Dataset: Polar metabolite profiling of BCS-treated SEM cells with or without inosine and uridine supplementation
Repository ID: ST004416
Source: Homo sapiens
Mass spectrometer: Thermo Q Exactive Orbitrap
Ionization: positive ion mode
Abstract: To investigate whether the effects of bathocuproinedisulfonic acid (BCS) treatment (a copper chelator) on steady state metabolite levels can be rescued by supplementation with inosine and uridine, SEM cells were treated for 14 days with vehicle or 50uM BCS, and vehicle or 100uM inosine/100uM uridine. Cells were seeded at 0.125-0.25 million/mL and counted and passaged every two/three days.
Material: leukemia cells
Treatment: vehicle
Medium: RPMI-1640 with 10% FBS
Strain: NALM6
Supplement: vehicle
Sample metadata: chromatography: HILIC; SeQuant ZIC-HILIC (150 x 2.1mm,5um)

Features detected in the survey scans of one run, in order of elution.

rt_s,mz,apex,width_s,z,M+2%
424,100.039,9.5e4,16,-,-
424,175.148,9.2e4,19,-,-
425,401.214,3.6e5,27,-,-
425,209.003,2.2e5,30,-,-
425,264.107,1.8e5,29,-,-
425,445.383,1.6e5,88,-,-
426,105.110,5.0e5,51,-,-
426,146.081,3.6e5,25,-,-
426,148.097,3.1e5,51,-,-
426,719.576,2.1e5,58,-,-
426,392.118,1.7e5,35,-,-
426,811.602,1.7e5,61,-,-
426,116.075,1.5e5,19,-,-
426,140.034,1.4e5,16,-,-
426,186.124,9.7e4,21,-,-
428,397.074,5.5e5,20,1,-
428,357.081,3.1e5,28,-,-
428,171.040,1.6e5,31,-,-
428,349.090,1.1e5,10,-,-
428,352.123,1.1e5,14,-,-
428,149.064,9.8e4,9,-,-
429,252.144,7.3e5,23,-,-
429,215.066,1.8e5,30,-,-
429,238.092,1.7e5,31,-,-
430,304.065,1.2e5,27,-,-
430,172.141,1.2e5,19,-,-
430,185.044,1.1e5,17,-,-
431,208.082,2.0e5,38,-,-
431,230.113,1.7e5,21,-,-
431,230.006,1.6e5,28,-,-
431,194.102,1.2e5,29,-,-
431,333.061,1.0e5,7,-,-
432,390.114,2.6e5,19,-,-
432,152.057,1.0e5,10,-,-
432,246.061,9.9e4,9,-,-
432,518.257,9.0e4,10,-,-
432,391.086,8.8e4,8,-,-
433,203.103,9.4e5,5,-,-
433,257.077,8.5e5,27,-,-
433,231.097,8.2e5,20,-,-
433,293.097,8.1e5,5,-,-
433,166.071,7.5e5,29,-,-
433,266.087,7.4e5,27,-,-
433,191.066,6.1e5,34,-,-
433,263.087,3.4e5,3,-,-
433,321.092,3.3e5,5,-,-
433,167.082,2.8e5,5,-,-
433,319.076,2.8e5,9,-,-
433,162.076,2.1e5,35,-,-
433,277.102,2.1e5,18,-,-
433,187.108,2.1e5,15,-,-
433,186.076,2.0e5,69,-,-
433,380.118,1.7e5,49,-,-
433,234.061,1.7e5,9,-,-
433,291.082,1.5e5,12,-,-
433,195.061,1.5e5,35,-,-
433,112.087,1.3e5,10,-,-
433,196.061,1.1e5,15,-,-
433,237.196,1.1e5,17,-,-
434,220.081,6.1e5,37,-,-
434,146.980,4.2e5,22,-,-
434,191.102,2.9e5,14,-,-
436,344.108,8.9e5,14,1,-
436,178.071,3.5e5,21,-,-
436,273.058,3.1e5,15,-,-
436,303.068,2.3e5,29,-,-
436,205.118,2.2e5,17,-,-
436,123.040,1.6e5,23,-,-
436,184.061,9.8e4,34,-,-
437,202.071,7.3e5,34,-,-
437,375.198,3.6e5,22,-,-
437,234.077,2.8e5,32,-,-
437,345.042,2.2e5,17,-,-
437,245.194,2.0e5,76,-,-
437,405.100,1.9e5,23,-,-
437,245.113,1.8e5,47,-,-
437,433.095,1.7e5,39,-,-
437,332.147,1.4e5,9,-,-
437,136.039,1.2e5,22,-,-
437,142.086,1.1e5,14,-,-
437,373.208,1.0e5,6,-,-
437,256.043,9.6e4,8,-,-
437,327.032,9.1e4,9,-,-
438,329.005,2.5e5,61,-,-
438,314.084,2.2e5,22,-,-
438,403.084,1.7e5,60,-,-
438,290.056,9.2e4,7,-,-
438,153.091,8.9e4,5,-,-
439,125.000,7.7e5,6,-,-
439,317.047,1.9e5,50,-,-
439,750.405,1.5e5,9,-,-
439,189.985,1.5e5,16,-,-
439,341.028,1.1e5,6,-,-
439,400.144,1.0e5,14,-,-
440,291.068,8.1e5,17,-,-
440,133.074,3.9e5,5,-,-
440,277.199,1.0e5,14,-,-
440,768.587,9.8e4,8,-,-
440,213.160,9.2e4,7,-,-
441,343.044,1.5e5,9,-,-
441,316.063,1.5e5,22,-,-
441,305.268,1.2e5,9,-,-
441,160.097,1.2e5,20,-,-
443,98.984,4.1e5,10,-,-
444,444.379,5.4e5,119,-,-
444,354.336,3.0e5,76,-,-
444,172.133,2.5e5,75,-,-
444,306.263,2.1e5,76,-,-
444,147.029,2.1e5,15,-,-
444,208.170,1.9e5,67,-,-
444,413.021,1.2e5,17,-,-
444,118.065,1.1e5,17,-,-
444,128.143,1.1e5,22,-,-
445,276.195,4.6e5,74,-,-
445,412.389,2.6e5,52,-,-
445,170.096,1.4e5,10,-,-
445,216.050,1.4e5,20,-,-
445,141.066,1.1e5,18,-,-
446,402.132,7.1e5,16,-,-
446,258.079,3.3e5,9,-,-
446,532.385,3.3e5,22,-,-
446,119.086,3.1e5,84,-,-
446,258.144,2.7e5,11,-,-
446,123.092,1.7e5,56,-,-
446,203.062,1.6e5,7,-,-
446,365.106,1.6e5,5,-,-
446,147.080,1.4e5,28,-,-
446,71.939,1.4e5,8,-,-
446,396.394,1.2e5,15,-,-
447,71.073,4.8e5,7,-,-
447,132.024,3.7e5,13,-,-
447,294.109,3.0e5,8,-,-
448,258.083,5.0e5,10,-,-
448,296.065,3.1e5,11,-,-
448,164.143,2.7e5,59,-,-
448,188.176,2.2e5,61,-,-
448,102.091,1.9e5,117,-,-
448,83.085,1.8e5,32,-,-
448,395.995,1.5e5,35,-,-
449,296.131,9.6e5,114,1,-
449,283.109,4.1e5,23,-,-
449,499.216,3.4e5,10,-,-
449,90.091,3.3e5,30,-,-
449,173.201,2.8e5,33,-,-
449,178.159,2.3e5,87,-,-
449,147.092,2.2e5,62,-,-
451,257.994,8.0e5,6,-,-
451,132.034,7.7e5,11,-,-
451,166.062,5.3e5,20,-,-
451,204.044,2.7e5,7,-,-
451,189.196,2.5e5,36,-,-
452,290.134,9.5e5,17,-,-
452,132.092,5.0e5,20,-,-
452,405.208,5.0e5,22,-,-
452,292.102,4.0e5,11,-,-
452,71.072,3.7e5,15,-,-
452,172.152,2.9e5,18,-,-
452,175.072,2.1e5,13,-,-
452,193.159,2.0e5,8,-,-
453,430.127,5.7e5,15,-,-
453,667.134,5.6e5,11,-,-
453,136.112,4.2e5,100,-,-
453,142.050,3.2e5,68,-,-
453,676.062,3.2e5,14,-,-
453,363.085,2.8e5,16,-,-
454,132.057,6.4e5,17,-,-
454,156.077,4.8e5,22,-,-
454,194.085,3.5e5,25,-,-
454,150.128,3.3e5,106,-,-
454,79.228,2.2e5,11,-,-
455,98.984,9.0e5,14,-,-
455,262.103,8.3e5,11,-,-
455,132.095,7.4e5,17,-,-
455,394.134,4.6e5,28,-,-
455,515.213,4.1e5,14,-,-
455,343.163,3.9e5,14,-,-
455,688.111,3.5e5,10,-,-
455,332.095,2.9e5,13,-,-
456,389.179,9.2e5,13,-,-
456,310.112,5.0e5,17,-,-
456,274.091,3.8e5,29,-,-
456,259.002,2.1e5,10,-,-
457,347.058,1.0e6,21,-,-
457,361.087,7.9e5,20,-,-
457,389.056,6.3e5,14,-,-
457,375.091,5.4e5,17,-,-
457,441.131,4.6e5,13,-,-
457,444.134,3.9e5,17,-,-
457,344.041,3.7e5,19,-,-
457,262.092,2.9e5,21,-,-
457,257.112,2.4e5,13,-,-
457,209.153,2.2e5,15,-,-
459,287.043,8.4e5,14,-,-
459,293.085,6.9e5,25,-,-
459,721.053,6.4e5,17,-,-
459,458.122,5.9e5,17,-,-
459,87.079,5.6e5,17,-,-
459,552.060,5.5e5,13,-,-
459,712.065,5.4e5,16,-,-
459,203.055,5.1e5,17,-,-
